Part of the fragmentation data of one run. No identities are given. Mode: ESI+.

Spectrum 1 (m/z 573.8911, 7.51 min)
103.079	7
117.096	21
131.074	57
149.098	10
161.137	7
175.133	12
259.145	10
540.358	100
540.858	78
541.362	13
547.375	15
571.343	8
572.335	19

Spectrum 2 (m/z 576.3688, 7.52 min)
87.047	1
103.079	1
117.095	4
131.074	5
157.127	1
175.135	4
375.197	2
433.242	1
540.356	13
540.857	8
541.356	3
547.364	1
547.871	1
549.323	1
573.350	2
574.367	1
576.368	100

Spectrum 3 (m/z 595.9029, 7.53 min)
103.042	15
103.079	17
117.059	12
117.094	100
131.072	67
147.071	14
151.077	20
175.134	44
193.064	14
233.177	33
313.201	14
419.225	23
457.329	18
462.270	13
535.313	16
562.370	87
562.868	43
569.375	34
569.881	21
570.392	17
593.349	24
594.288	12

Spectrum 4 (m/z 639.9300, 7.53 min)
87.049	16
105.073	15
117.092	19
131.073	17
133.087	14
165.093	39
175.135	43
186.125	18
291.220	13
333.152	13
333.243	15
389.252	13
447.289	18
449.234	13
507.280	14
606.397	33
606.894	21
613.408	23
613.905	16
636.417	100
636.921	29
637.426	17

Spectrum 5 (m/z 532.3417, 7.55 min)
59.056	1
117.094	2
131.073	9
175.134	2
189.113	1
201.099	2
313.200	1
327.179	1
371.242	1
385.225	1
389.252	2
496.332	45
496.832	27
497.336	9
497.833	4
505.332	2
519.307	1
532.341	100

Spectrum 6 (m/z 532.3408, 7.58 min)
87.047	1
103.079	3
117.094	1
131.073	10
230.122	2
259.136	2
403.234	2
447.287	1
496.330	45
496.773	2
496.833	22
497.335	7
497.833	2
505.330	1
532.340	100

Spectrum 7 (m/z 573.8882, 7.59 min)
87.049	28
99.082	21
103.043	50
105.074	25
117.095	64
157.109	46
161.080	23
175.136	59
217.197	31
226.082	34
235.210	39
276.066	66
317.155	28
331.214	28
375.199	44
389.251	33
433.241	100
491.285	44
540.356	61
547.366	75
547.865	58
549.328	59

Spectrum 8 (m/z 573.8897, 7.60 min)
99.084	50
103.042	60
117.094	100
147.122	25
157.124	33
175.137	52
217.194	22
233.175	25
276.068	79
294.114	20
317.159	43
331.217	20
375.202	72
389.252	36
433.237	94
434.244	21
491.280	76
540.363	30
540.861	26
547.367	79
547.866	39
549.331	71

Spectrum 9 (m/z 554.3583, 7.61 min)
103.080	1
115.080	1
117.093	4
131.075	3
133.091	1
145.088	3
175.136	2
313.277	2
389.215	2
505.336	1
518.343	1
518.847	2
525.353	5
525.849	2
554.355	100

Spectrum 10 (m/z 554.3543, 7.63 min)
87.047	1
117.058	1
117.094	2
131.074	2
145.090	1
175.138	1
255.159	1
313.207	1
313.274	2
331.172	2
331.212	1
371.239	1
389.218	2
447.255	1
447.296	1
495.339	1
505.295	2
518.345	2
525.351	3
525.856	3
554.355	100

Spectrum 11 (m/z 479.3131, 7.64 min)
109.107	6
133.099	5
327.196	10
395.259	10
479.312	100

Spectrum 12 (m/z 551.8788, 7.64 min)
117.059	25
117.094	64
145.089	42
175.099	29
175.137	39
233.179	22
252.128	21
291.223	20
313.279	35
331.172	22
331.213	17
332.222	16
389.223	41
447.255	23
448.262	27
503.287	17
505.302	34
519.341	18
525.354	100
525.855	57

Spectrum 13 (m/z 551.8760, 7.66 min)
117.058	28
117.095	92
131.073	41
145.087	42
157.106	27
157.124	37
175.136	60
223.109	22
233.178	59
252.129	25
313.166	22
313.199	26
313.277	31
331.176	29
331.209	23
389.219	81
447.253	44
505.299	63
518.337	40
525.353	100
525.855	82
526.357	24

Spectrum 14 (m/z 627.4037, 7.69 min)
95.089	1
103.081	3
117.094	2
131.074	16
133.090	2
175.140	3
233.179	3
247.159	2
259.141	1
263.240	1
281.249	2
317.174	2
335.196	3
591.393	11
591.893	9
592.394	4
592.897	2
625.419	1
627.402	100

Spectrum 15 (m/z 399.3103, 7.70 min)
135.118	4
163.150	5
319.197	8
337.206	25
338.211	4
369.234	4
397.220	5
399.309	100

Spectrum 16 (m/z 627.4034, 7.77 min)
103.044	2
115.079	1
117.094	3
147.067	1
157.105	1
175.136	3
186.127	1
233.176	2
303.144	1
313.195	1
331.210	1
335.192	1
361.182	3
389.248	2
419.226	3
447.289	1
477.268	2
535.305	1
593.354	3
598.401	1
598.899	1
627.402	100

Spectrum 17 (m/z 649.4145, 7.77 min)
99.084	1
103.040	1
117.095	5
131.072	1
157.104	1
175.136	3
313.194	2
335.257	4
371.246	2
389.252	1
405.209	2
463.256	1
471.382	3
472.385	2
521.296	3
613.405	1
620.417	2
620.913	2
621.414	1
637.377	2
647.425	2
649.415	100

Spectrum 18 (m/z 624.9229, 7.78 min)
99.085	19
103.042	15
117.095	38
131.074	11
147.071	16
157.107	15
157.127	23
175.137	42
233.179	24
313.199	14
361.186	17
389.254	21
419.227	22
477.267	20
535.314	13
540.006	13
593.349	27
598.396	32
598.896	17
621.419	15
622.029	100
623.031	16

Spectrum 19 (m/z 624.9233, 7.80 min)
103.043	15
117.094	28
131.075	15
157.105	11
157.126	11
175.136	32
233.178	16
361.179	17
389.249	13
419.227	13
447.291	15
477.266	32
535.309	19
591.390	13
593.350	16
598.393	21
598.892	14
621.420	28
621.928	18
622.029	100
622.412	12
623.030	21

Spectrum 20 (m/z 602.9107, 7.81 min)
99.086	24
103.043	43
117.094	79
131.074	35
157.107	32
157.124	39
161.084	40
165.093	100
175.134	87
186.128	21
233.179	56
265.045	33
313.199	37
317.154	30
375.196	62
389.252	30
433.244	43
491.287	42
549.318	21
576.382	85
576.886	35
577.391	23

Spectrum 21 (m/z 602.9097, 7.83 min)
87.050	30
99.085	26
115.079	22
117.096	100
131.072	34
165.095	57
175.131	31
233.176	30
265.044	41
313.206	32
375.200	42
389.252	48
433.237	52
447.298	27
491.288	67
547.700	25
549.327	34
569.385	27
576.384	78
576.887	55
599.403	50
601.367	33

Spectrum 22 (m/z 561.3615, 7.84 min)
117.058	2
117.094	8
131.073	9
145.089	4
403.229	4
505.345	3
525.352	35
525.852	16
526.351	11
526.851	3
558.021	5
558.357	15
558.688	11
559.031	3
559.370	5
561.362	100

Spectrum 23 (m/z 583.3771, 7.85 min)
99.086	1
117.058	2
117.094	3
131.074	1
145.090	4
157.127	1
175.135	3
233.178	2
331.175	1
331.216	1
339.292	3
389.216	2
389.251	1
447.261	2
487.320	1
505.298	1
547.375	1
554.378	4
554.880	3
555.369	2
563.341	2
583.376	100

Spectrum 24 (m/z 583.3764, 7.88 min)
117.056	1
117.096	2
131.075	1
145.089	2
175.100	1
175.138	1
186.131	1
233.179	1
255.163	1
313.201	1
331.174	1
331.212	1
339.294	1
389.213	2
447.259	3
447.295	1
505.298	2
554.372	6
554.876	3
555.375	1
563.344	2
583.377	100

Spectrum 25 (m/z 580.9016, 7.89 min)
99.087	15
117.061	21
117.095	63
145.089	28
157.123	14
175.136	36
233.140	13
233.178	22
255.159	13
331.175	34
331.213	21
339.289	24
371.241	22
389.217	55
447.254	45
487.324	15
505.300	40
554.373	100
554.877	57
555.370	16
563.337	28
577.368	13

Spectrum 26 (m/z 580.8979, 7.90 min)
117.058	34
117.094	74
131.075	23
145.090	45
157.103	26
175.137	67
233.177	48
313.203	79
331.173	30
331.211	26
339.293	82
389.215	70
389.253	40
447.251	38
505.293	62
506.303	23
554.375	100
554.878	94
563.345	44
564.346	27
579.343	30

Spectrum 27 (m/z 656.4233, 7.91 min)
99.082	2
115.079	2
117.095	5
131.074	7
133.091	2
175.137	4
186.126	2
233.177	3
291.218	1
327.180	2
389.262	2
477.270	2
593.350	2
620.413	11
620.913	6
627.922	2
653.413	2
654.414	2
656.424	100

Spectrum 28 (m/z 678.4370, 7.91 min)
87.049	2
99.085	1
103.044	2
108.088	1
115.079	2
117.094	5
131.075	4
157.124	1
163.098	2
175.137	4
233.177	4
255.157	2
313.204	2
347.169	1
447.293	1
642.427	3
642.923	4
643.413	2
643.455	2
675.433	3
676.433	2
678.437	100

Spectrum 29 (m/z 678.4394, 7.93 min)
99.083	2
103.042	3
108.090	1
117.094	6
131.075	2
157.127	1
175.136	6
291.221	1
313.198	2
331.215	1
389.253	1
405.208	2
463.254	2
521.295	2
579.333	1
637.363	2
642.431	2
642.919	2
649.428	2
649.928	1
675.418	1
678.436	100

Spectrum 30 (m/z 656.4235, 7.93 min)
99.085	2
103.041	2
108.089	1
117.095	6
131.073	2
147.070	1
157.120	1
175.135	4
186.126	1
215.149	1
233.176	2
389.248	2
477.269	2
535.309	1
593.352	2
620.411	3
620.907	1
621.420	2
627.428	1
627.926	2
651.391	2
656.423	100

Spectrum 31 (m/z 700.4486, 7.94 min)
87.049	1
99.083	2
103.043	1
117.094	7
133.089	1
157.106	2
175.134	4
186.125	2
233.174	2
313.200	2
331.218	1
333.151	2
389.254	2
391.193	2
447.293	2
449.241	2
565.322	2
623.362	2
671.450	2
671.955	1
681.403	3
700.450	100

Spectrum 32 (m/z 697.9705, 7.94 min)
87.048	18
103.043	16
115.078	15
117.095	64
157.103	17
157.125	19
175.137	45
186.125	29
233.178	21
235.120	14
313.199	14
331.211	15
389.253	26
447.295	16
507.274	27
565.327	26
623.357	16
671.453	16
681.402	22
693.961	17
694.465	100
694.970	31

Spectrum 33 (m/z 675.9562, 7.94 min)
87.049	23
99.086	29
103.042	38
108.088	30
117.093	81
157.106	34
157.126	30
175.135	100
233.178	67
289.127	28
291.221	28
313.200	31
347.171	24
389.252	31
463.254	23
521.291	29
579.338	28
637.384	36
649.441	47
649.939	27
672.452	47
672.953	26

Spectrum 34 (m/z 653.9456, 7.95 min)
87.048	19
99.086	22
103.043	26
108.090	13
117.095	100
147.069	21
157.128	14
175.137	63
205.109	13
233.176	35
291.219	12
313.204	21
389.250	15
419.224	32
447.290	19
477.263	14
535.312	20
593.356	19
620.411	16
627.422	28
650.432	14
651.392	34

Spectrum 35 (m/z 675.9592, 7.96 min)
87.048	22
99.084	17
103.041	27
108.089	29
115.080	18
117.094	100
133.089	21
157.124	26
165.086	18
175.136	61
233.178	40
313.200	23
389.254	17
405.214	17
447.297	21
463.249	17
521.301	25
580.340	18
637.383	27
649.431	20
672.445	62
672.952	20

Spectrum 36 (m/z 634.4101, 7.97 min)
99.085	1
103.045	2
103.078	1
108.089	1
117.095	4
131.073	2
157.120	1
175.136	4
186.127	1
291.221	1
313.200	2
375.203	1
433.232	1
447.296	1
549.315	1
598.911	1
599.405	1
605.403	1
605.906	1
607.367	1
631.451	1
634.410	100

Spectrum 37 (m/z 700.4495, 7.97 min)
87.050	2
99.087	2
103.043	1
117.095	7
131.073	2
157.121	3
175.135	7
186.125	2
233.177	4
313.201	3
333.156	3
389.250	3
391.195	2
449.240	2
507.276	2
565.319	3
621.416	2
671.449	1
681.398	4
682.420	1
697.426	2
700.451	100

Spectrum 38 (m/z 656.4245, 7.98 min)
87.049	1
99.085	1
103.044	2
115.081	1
117.095	4
157.106	2
175.136	3
186.127	2
233.177	1
313.201	2
331.214	1
361.183	2
389.250	1
419.226	2
447.292	1
477.266	3
535.308	2
593.353	2
627.417	3
627.928	2
651.393	2
656.422	100

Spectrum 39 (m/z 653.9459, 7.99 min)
99.086	24
103.043	36
108.089	27
115.079	25
117.095	100
147.068	20
157.105	20
157.124	18
175.134	61
233.176	20
255.159	19
263.148	22
389.247	18
419.229	38
447.293	21
478.267	18
535.311	29
593.350	34
627.421	33
627.921	18
650.437	26
651.389	33

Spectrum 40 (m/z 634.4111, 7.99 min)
103.042	2
117.095	5
157.107	1
157.128	1
175.134	4
186.126	1
233.175	2
313.201	2
317.156	1
331.212	1
371.240	1
375.204	2
389.255	2
433.239	2
491.280	2
505.334	1
549.328	2
605.408	2
605.920	1
606.403	1
607.368	2
634.410	100

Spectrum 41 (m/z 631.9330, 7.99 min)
81.036	13
87.048	17
103.043	43
115.079	22
117.095	100
157.105	18
175.135	57
233.179	24
313.200	16
331.216	17
371.240	15
375.200	40
389.253	28
433.238	24
491.290	22
549.327	28
598.397	15
605.403	32
605.912	24
607.368	28
628.410	16
629.436	16

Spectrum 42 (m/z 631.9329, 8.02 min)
87.050	23
103.044	47
115.079	37
117.095	100
157.104	24
161.083	40
175.136	74
186.127	27
233.178	41
331.209	29
375.200	63
389.252	28
433.240	56
447.294	37
491.288	57
505.336	34
549.325	43
605.406	64
605.909	47
607.364	28
628.415	30
629.431	25

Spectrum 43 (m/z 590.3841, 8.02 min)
99.084	2
103.078	3
117.095	4
131.075	10
175.135	4
189.117	2
233.176	2
313.200	3
389.249	3
403.231	2
411.355	4
461.276	3
505.333	3
525.850	2
532.691	2
545.360	2
554.373	40
554.877	23
555.378	8
555.887	3
587.425	3
590.385	100

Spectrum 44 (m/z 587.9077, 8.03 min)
115.080	7
117.095	22
131.074	30
133.088	7
175.136	11
177.116	10
343.196	7
371.239	6
389.254	10
403.231	5
411.360	14
447.300	9
533.021	9
554.376	100
554.875	51
555.377	23
569.312	6

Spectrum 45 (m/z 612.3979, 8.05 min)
87.048	1
117.094	5
131.075	1
157.123	2
175.136	3
186.118	1
233.181	2
255.163	2
279.234	1
313.200	1
331.168	1
331.214	2
389.209	2
390.207	1
447.254	3
505.301	1
563.337	1
576.895	1
583.399	4
583.893	2
584.405	1
612.397	100

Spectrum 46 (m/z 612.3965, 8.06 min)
99.085	1
115.078	1
117.058	2
117.094	4
157.107	1
175.135	2
233.178	1
279.234	1
313.163	1
313.200	1
331.170	2
331.206	2
389.217	3
447.257	2
487.326	1
505.299	1
563.341	3
576.391	1
583.390	5
583.895	3
584.390	2
612.396	100

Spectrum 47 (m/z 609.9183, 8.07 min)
87.050	18
99.085	15
115.079	25
117.057	50
117.095	86
157.106	17
175.135	91
233.173	24
313.197	25
314.204	16
331.176	32
331.217	28
389.217	33
447.262	53
505.295	39
505.339	28
563.339	31
583.400	100
583.891	92
584.393	21
606.722	17
607.048	27

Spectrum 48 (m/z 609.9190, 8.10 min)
87.050	33
99.083	30
115.078	26
117.057	38
117.094	71
175.101	25
175.134	33
233.177	46
313.201	31
325.212	64
326.216	75
331.172	44
331.213	30
389.212	33
389.250	31
390.221	30
447.259	53
505.304	26
563.344	48
583.393	58
583.893	100
607.402	30

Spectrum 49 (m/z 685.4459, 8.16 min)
99.084	2
103.043	2
117.095	4
147.069	1
157.108	2
157.123	2
175.136	5
186.127	2
233.178	2
313.201	1
331.209	1
361.187	2
389.253	2
419.225	3
447.293	1
477.266	2
505.338	1
535.306	2
593.350	3
651.395	2
656.448	1
685.445	100

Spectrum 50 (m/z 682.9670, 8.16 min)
87.048	22
99.084	24
103.044	21
117.095	100
157.123	24
175.136	80
186.128	46
205.112	21
233.175	46
291.219	20
313.205	24
361.189	29
389.252	28
419.225	19
447.294	26
477.273	34
535.305	33
593.348	28
651.392	50
656.440	19
656.946	21
679.461	27

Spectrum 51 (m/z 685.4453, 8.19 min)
99.085	1
103.043	2
117.095	5
157.106	2
175.136	3
186.127	2
233.176	2
255.160	1
313.200	1
331.209	2
361.184	3
389.253	2
401.341	1
419.228	2
447.294	1
477.271	2
535.307	2
593.350	2
651.394	3
656.445	1
656.943	2
685.445	100

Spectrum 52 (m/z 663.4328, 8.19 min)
99.085	1
103.043	2
108.089	1
115.078	1
117.095	5
157.108	1
157.125	2
175.136	4
233.178	2
313.200	2
331.212	2
375.200	1
389.257	2
433.239	2
447.289	1
491.280	2
549.328	3
607.370	2
634.428	1
634.928	1
661.463	4
663.432	100

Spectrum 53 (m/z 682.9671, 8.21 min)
87.049	22
103.043	27
117.095	100
131.072	26
147.069	22
157.108	25
157.126	29
175.135	71
233.179	36
361.181	30
389.252	25
401.344	50
419.228	27
447.291	24
477.266	38
535.306	31
593.348	32
651.388	31
679.457	82
679.959	49
680.468	46
681.455	25

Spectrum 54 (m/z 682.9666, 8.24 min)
103.043	22
115.077	18
117.094	27
133.089	12
157.125	20
175.136	26
186.127	13
205.109	14
219.165	12
233.175	27
313.195	13
361.185	18
389.252	12
401.341	16
419.224	13
535.312	20
651.406	15
656.441	25
679.459	100
679.961	45
680.455	24
681.415	12

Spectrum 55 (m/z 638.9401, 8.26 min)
117.059	33
117.094	100
157.125	35
175.100	19
175.136	65
186.128	33
233.179	30
313.199	30
331.173	21
331.206	22
389.211	61
389.254	30
447.254	44
505.296	29
505.333	21
563.343	36
603.400	19
612.409	77
612.915	45
621.382	25
635.404	22
635.729	20

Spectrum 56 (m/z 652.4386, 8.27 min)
99.084	27
108.089	35
115.080	53
117.096	81
131.071	33
137.101	28
157.123	30
175.135	37
233.177	33
337.271	39
375.190	37
389.246	30
447.284	32
491.290	44
607.361	36
619.403	41
648.917	66
649.417	97
649.468	43
649.918	59
650.410	100
650.731	34

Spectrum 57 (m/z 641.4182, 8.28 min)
99.085	2
115.080	1
117.058	2
117.094	5
175.135	3
233.176	2
255.158	1
313.198	1
331.171	2
331.210	2
389.216	3
389.249	2
447.257	3
447.296	2
505.301	3
563.343	3
612.415	5
612.914	3
613.416	2
621.384	2
622.389	1
641.417	100

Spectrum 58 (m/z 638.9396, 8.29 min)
117.058	41
117.095	77
133.088	21
157.106	41
175.098	23
175.135	57
186.126	27
233.179	22
313.198	21
331.174	25
389.214	35
389.249	45
447.253	66
447.289	35
505.302	58
563.340	43
581.240	24
612.410	100
612.918	56
613.418	22
621.387	36
635.417	36

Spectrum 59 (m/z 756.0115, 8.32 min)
99.084	21
103.042	30
108.090	17
117.095	100
133.089	20
157.106	17
157.126	34
175.136	63
186.130	17
215.148	16
233.177	38
235.118	16
389.253	23
447.294	20
505.327	16
507.276	24
565.316	17
623.357	34
739.446	24
752.504	56
753.007	35
753.501	21

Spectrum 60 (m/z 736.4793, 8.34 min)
87.049	2
99.084	3
103.043	3
115.079	2
117.095	8
157.107	3
157.123	2
175.135	5
186.127	3
233.177	2
313.202	2
347.170	2
389.253	3
405.212	3
447.295	4
463.252	3
505.334	2
521.290	2
637.381	2
695.416	3
707.479	2
736.478	100

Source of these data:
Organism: Mus musculus
Acquired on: impact
Preparation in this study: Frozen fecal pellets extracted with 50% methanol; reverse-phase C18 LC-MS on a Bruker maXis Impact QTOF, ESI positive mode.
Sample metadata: treatment: uninfected control; latitude and longitude as deposited: 32.84 N, 117.26 W; method: LC-MS C18 positive ESI, maXis Impact; time: day 49 post-infection; material: feces; health: healthy; extract: 50% methanol; infection phase: post
Keywords: Chagas, fecal, Trypanosoma cruzi
